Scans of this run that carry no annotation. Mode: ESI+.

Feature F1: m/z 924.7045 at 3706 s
(237.122,122) | (311.307,85) | (371.091,97) | (415.071,162) |
(491.100,83) | (522.142,83) | (551.002,108) | (551.629,108) |
(668.744,81) | (683.345,82) | (715.156,100) | (737.929,84) |
(739.791,746) | (742.891,155) | (783.643,389) | (784.671,134) |
(804.850,84) | (807.769,107) | (847.097,95) | (848.343,82) |
(864.807,316) | (865.781,518) | (866.779,999) | (881.745,89) |
(888.786,92) | (889.714,85) | (906.828,456) | (907.853,375)

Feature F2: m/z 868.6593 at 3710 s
(184.008,999) | (184.992,228) | (186.057,65) | (682.989,32) |
(683.602,733) | (684.383,32) | (727.680,60) | (808.975,20) |
(809.742,70) | (810.656,35) | (850.724,30)

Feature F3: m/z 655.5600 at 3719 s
(241.183,34) | (262.178,239) | (263.212,208) | (264.201,37) |
(265.256,28) | (281.302,25) | (321.296,59) | (339.202,205) |
(373.312,22) | (383.294,152) | (384.287,210) | (411.333,101) |
(412.315,228) | (413.277,223) | (415.256,128) | (437.318,108) |
(438.306,201) | (439.268,30) | (440.448,77) | (465.350,204) |
(466.344,658) | (467.041,27) | (494.495,22) | (581.602,29) |
(599.650,55) | (625.686,80) | (637.589,999) | (638.524,113)

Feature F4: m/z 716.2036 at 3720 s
(149.044,227) | (167.054,97) | (184.072,478) | (207.067,76) |
(209.011,83) | (209.047,107) | (211.025,97) | (221.082,314) |
(223.062,999) | (225.041,947) | (227.021,255) | (239.093,243) |
(267.033,174) | (267.070,117) | (269.012,219) | (281.049,313) |
(281.085,108) | (283.028,712) | (285.007,298) | (285.044,251) |
(299.059,570) | (327.036,172) | (341.051,394) | (344.975,119) |
(355.067,286) | (359.025,276) | (400.985,116) | (415.033,175)

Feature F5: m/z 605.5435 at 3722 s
(177.214,20) | (184.014,22) | (191.234,24) | (265.287,87) |
(267.266,39) | (271.248,67) | (289.206,207) | (291.241,32) |
(321.256,31) | (345.287,53) | (347.394,27) | (363.239,310) |
(364.237,25) | (365.256,796) | (366.178,24) | (375.385,24) |
(381.329,59) | (389.469,37) | (395.348,28) | (415.499,23) |
(429.491,21) | (495.499,70) | (513.502,535) | (531.653,75) |
(569.618,23) | (586.551,147) | (587.554,999) | (588.355,34)

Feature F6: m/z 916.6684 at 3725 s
(183.940,500) | (550.313,63) | (586.546,50) | (588.400,121) |
(604.437,77) | (606.420,191) | (709.558,106) | (731.658,615) |
(732.636,54) | (733.611,297) | (766.781,48) | (775.722,89) |
(789.614,61) | (819.654,60) | (821.514,106) | (829.850,61) |
(834.644,97) | (851.537,171) | (856.497,409) | (857.582,999) |
(858.649,67) | (863.689,80) | (873.527,51) | (881.561,163) |
(882.268,50) | (898.117,122) | (898.750,370) | (899.859,58)

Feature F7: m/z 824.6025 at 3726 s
(124.999,27) | (184.072,999) | (397.365,129) | (683.592,117)

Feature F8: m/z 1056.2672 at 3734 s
(222.989,20) | (248.913,25) | (250.940,84) | (264.917,49) |
(266.910,307) | (280.971,412) | (297.076,56) | (298.943,20) |
(324.943,129) | (326.926,50) | (340.945,515) | (355.008,999) |
(371.041,956) | (371.841,29) | (414.969,61) | (429.065,562) |
(445.048,823) | (446.165,43) | (503.115,150) | (519.086,207) |
(666.963,28) | (1038.130,59)

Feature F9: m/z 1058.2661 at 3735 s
(250.960,107) | (266.972,276) | (268.892,67) | (280.938,186) |
(281.965,216) | (283.004,128) | (297.098,75) | (324.939,206) |
(327.113,124) | (341.049,463) | (342.347,71) | (343.024,138) |
(355.038,831) | (356.047,392) | (357.066,609) | (357.822,99) |
(371.038,999) | (372.024,394) | (373.076,515) | (429.053,358) |
(430.087,234) | (431.021,267) | (445.152,542) | (446.157,232) |
(447.084,301) | (503.064,109) | (519.120,90) | (521.179,173)

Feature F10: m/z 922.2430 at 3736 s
(206.959,74) | (237.020,999) | (266.989,33) | (280.983,48) |
(311.012,158) | (340.941,49) | (355.031,156) | (370.965,87) |
(385.132,54) | (429.028,116) | (445.022,68) | (459.069,80) |
(503.143,34) | (519.139,33) | (533.074,55) | (607.109,62) |
(736.580,20)

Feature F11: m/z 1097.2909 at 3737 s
(369.291,311) | (439.151,212) | (488.389,265) | (495.600,241) |
(511.304,234) | (514.688,258) | (532.104,282) | (607.409,576) |
(608.537,446) | (627.868,463) | (711.365,269) | (751.522,518) |
(786.668,280) | (788.769,306) | (812.666,509) | (840.478,184) |
(858.547,238) | (866.608,362) | (913.869,241) | (924.228,234) |
(956.706,260) | (994.638,224) | (1008.834,255) | (1037.919,188) |
(1038.767,315) | (1040.703,999) | (1041.901,838) | (1067.562,205)

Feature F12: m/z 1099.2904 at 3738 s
(415.280,203) | (436.087,190) | (447.403,137) | (453.338,243) |
(458.526,432) | (475.239,155) | (489.369,288) | (569.271,187) |
(599.705,295) | (734.744,177) | (746.789,167) | (773.490,183) |
(779.306,210) | (789.581,168) | (811.692,238) | (813.670,180) |
(814.858,178) | (832.939,252) | (899.682,273) | (916.053,203) |
(916.720,745) | (964.712,137) | (1001.952,188) | (1039.346,329) |
(1040.704,999) | (1055.626,154) | (1080.772,420) | (1081.991,875)

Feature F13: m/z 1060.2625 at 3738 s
(251.946,238) | (266.999,250) | (268.028,363) | (268.939,434) |
(281.015,301) | (282.037,301) | (283.018,221) | (327.041,229) |
(341.053,626) | (342.065,531) | (343.015,622) | (355.090,347) |
(356.079,941) | (357.082,953) | (371.099,824) | (372.043,655) |
(373.006,716) | (374.042,447) | (429.041,380) | (430.102,707) |
(431.093,999) | (445.134,456) | (446.156,543) | (447.162,647) |
(448.098,675) | (506.324,218) | (1042.053,641) | (1042.876,369)

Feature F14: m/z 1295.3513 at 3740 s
(341.801,61) | (355.163,141) | (356.096,86) | (371.017,173) |
(416.053,157) | (480.443,186) | (504.447,146) | (549.508,126) |
(663.974,277) | (671.420,52) | (709.737,246) | (750.719,168) |
(781.723,141) | (797.466,224) | (800.107,222) | (815.720,136) |
(1121.913,217) | (1260.421,999)

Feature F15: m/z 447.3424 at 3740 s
(99.065,146) | (141.004,731) | (149.009,40) | (289.041,999) |
(307.109,269) | (418.412,21) | (431.052,87)

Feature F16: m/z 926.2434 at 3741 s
(207.007,134) | (209.084,51) | (237.002,999) | (238.035,557) |
(239.050,765) | (240.106,153) | (311.036,148) | (312.159,93) |
(313.099,107) | (314.110,47) | (355.112,98) | (356.082,56) |
(357.029,142) | (371.109,54) | (372.081,58) | (373.158,98) |
(374.142,48) | (430.302,46) | (431.209,66) | (447.170,90) |
(461.190,65) | (462.146,47) | (505.138,47) | (535.226,53) |
(610.311,48) | (866.638,115) | (894.244,48) | (908.774,67)

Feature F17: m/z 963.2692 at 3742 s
(281.350,298) | (389.234,279) | (414.480,190) | (449.335,218) |
(522.605,201) | (571.733,288) | (578.507,203) | (602.434,305) |
(612.711,307) | (625.531,158) | (635.719,319) | (640.201,236) |
(651.531,242) | (653.546,241) | (681.285,335) | (682.565,215) |
(691.550,181) | (695.703,146) | (789.811,190) | (821.580,189) |
(822.818,338) | (845.678,148) | (876.859,217) | (880.776,186) |
(944.086,319) | (944.851,462) | (945.784,999) | (947.477,229)

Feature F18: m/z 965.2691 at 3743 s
(217.178,176) | (285.120,221) | (329.202,309) | (447.179,308) |
(521.084,205) | (575.500,158) | (582.390,531) | (583.414,207) |
(612.226,321) | (624.557,376) | (635.331,263) | (656.452,401) |
(668.164,157) | (669.429,162) | (681.451,198) | (686.365,289) |
(731.715,276) | (742.881,678) | (782.681,262) | (801.461,264) |
(853.668,255) | (891.854,261) | (904.576,146) | (905.729,999) |
(906.820,607) | (930.835,342) | (946.710,190) | (947.777,708)

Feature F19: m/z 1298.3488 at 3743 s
(295.262,85) | (355.929,121) | (429.140,92) | (445.933,255) |
(502.996,428) | (524.459,258) | (589.507,226) | (671.171,113) |
(687.476,198) | (694.417,102) | (715.371,394) | (827.436,292) |
(843.883,369) | (859.866,160) | (930.794,363) | (954.697,306) |
(1053.995,37) | (1218.035,608) | (1224.182,273) | (1227.139,389) |
(1252.154,390) | (1262.840,999) | (1263.521,605) | (1279.996,282) |
(1280.889,216)

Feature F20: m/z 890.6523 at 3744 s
(183.993,999) | (550.294,37) | (683.663,26) | (705.584,214) |
(706.730,42) | (707.677,90) | (735.730,26) | (749.704,42) |
(813.196,34) | (830.577,151) | (831.567,434) | (847.447,23) |
(872.668,61)

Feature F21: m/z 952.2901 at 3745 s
(237.001,115) | (238.084,61) | (311.111,26) | (608.207,25) |
(682.137,45) | (903.351,109) | (904.200,999)

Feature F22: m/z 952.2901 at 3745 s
(237.041,184) | (311.064,28) | (607.250,29) | (681.238,64) |
(902.652,133) | (903.252,999) | (904.079,32)

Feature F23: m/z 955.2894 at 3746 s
(142.882,59) | (175.802,74) | (176.049,78) | (237.077,999) |
(238.077,441) | (239.074,320) | (276.127,85) | (396.477,71) |
(575.039,65) | (669.077,73) | (721.288,62) | (768.561,69) |
(809.860,70) | (814.206,68) | (833.085,60) | (873.096,58)

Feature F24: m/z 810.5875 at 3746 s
(124.999,38) | (146.981,79) | (184.072,999) | (252.267,76) |
(264.267,373) | (282.277,31) | (626.580,89) | (627.586,111) |
(630.615,24) | (751.584,26)

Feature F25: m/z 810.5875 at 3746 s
(184.029,275) | (264.211,37) | (392.272,115) | (393.264,169) |
(394.238,80) | (417.316,42) | (418.316,77) | (419.316,44) |
(618.629,59) | (626.724,31) | (627.567,82) | (630.626,999) |
(631.315,26) | (632.651,86) | (648.621,419) | (669.611,234) |
(750.598,747) | (751.545,868) | (792.644,68)

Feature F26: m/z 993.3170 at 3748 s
(288.319,185) | (358.168,206) | (368.174,421) | (386.334,595) |
(407.202,840) | (411.416,551) | (464.394,999) | (608.523,430) |
(637.541,591) | (666.440,132) | (730.772,358) | (779.707,138) |
(811.815,105) | (852.779,282) | (933.799,684) | (934.674,915) |
(959.010,328)

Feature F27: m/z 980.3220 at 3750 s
(237.008,96) | (268.228,124) | (296.184,72) | (341.023,69) |
(354.346,81) | (355.191,80) | (372.271,73) | (373.279,248) |
(386.320,94) | (403.087,121) | (498.441,103) | (503.067,212) |
(606.481,105) | (652.463,66) | (681.213,152) | (785.305,95) |
(801.225,111) | (805.773,115) | (830.480,90) | (851.902,93) |
(892.910,70) | (903.284,999) | (903.903,97) | (922.870,68) |
(943.548,82) | (961.854,315) | (962.925,178) | (963.730,149)

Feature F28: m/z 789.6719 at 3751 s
(184.011,999) | (185.005,239) | (186.059,61) | (605.561,23) |
(606.585,278) | (650.591,55) | (773.668,49)

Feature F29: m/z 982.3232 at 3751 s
(237.080,999) | (281.151,328) | (286.101,300) | (355.149,757) |
(400.182,259) | (415.036,469) | (421.282,289) | (428.967,647) |
(503.157,272) | (519.182,271) | (528.450,400) | (587.286,315) |
(622.647,480) | (639.598,246) | (640.781,275) | (653.455,270) |
(656.640,233) | (658.811,736) | (667.217,277) | (717.712,307) |
(836.668,348) | (871.928,233) | (905.251,951) | (908.076,282) |
(922.590,353) | (950.307,339) | (952.287,245) | (965.292,462)

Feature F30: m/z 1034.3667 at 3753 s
(307.334,165) | (321.255,168) | (372.094,191) | (377.177,148) |
(386.331,779) | (387.186,129) | (412.375,359) | (413.224,334) |
(459.317,186) | (498.267,321) | (543.344,137) | (600.438,150) |
(619.639,140) | (663.430,128) | (753.877,141) | (773.543,128) |
(851.877,154) | (889.475,131) | (893.046,146) | (922.041,141) |
(948.095,121) | (971.859,254) | (975.795,119) | (989.801,121) |
(990.777,225) | (1004.964,215) | (1007.727,182) | (1017.793,999)

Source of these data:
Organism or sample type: Mus musculus
Method: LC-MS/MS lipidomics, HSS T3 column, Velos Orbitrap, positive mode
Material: lung
Strain: C57BL/6J
Project: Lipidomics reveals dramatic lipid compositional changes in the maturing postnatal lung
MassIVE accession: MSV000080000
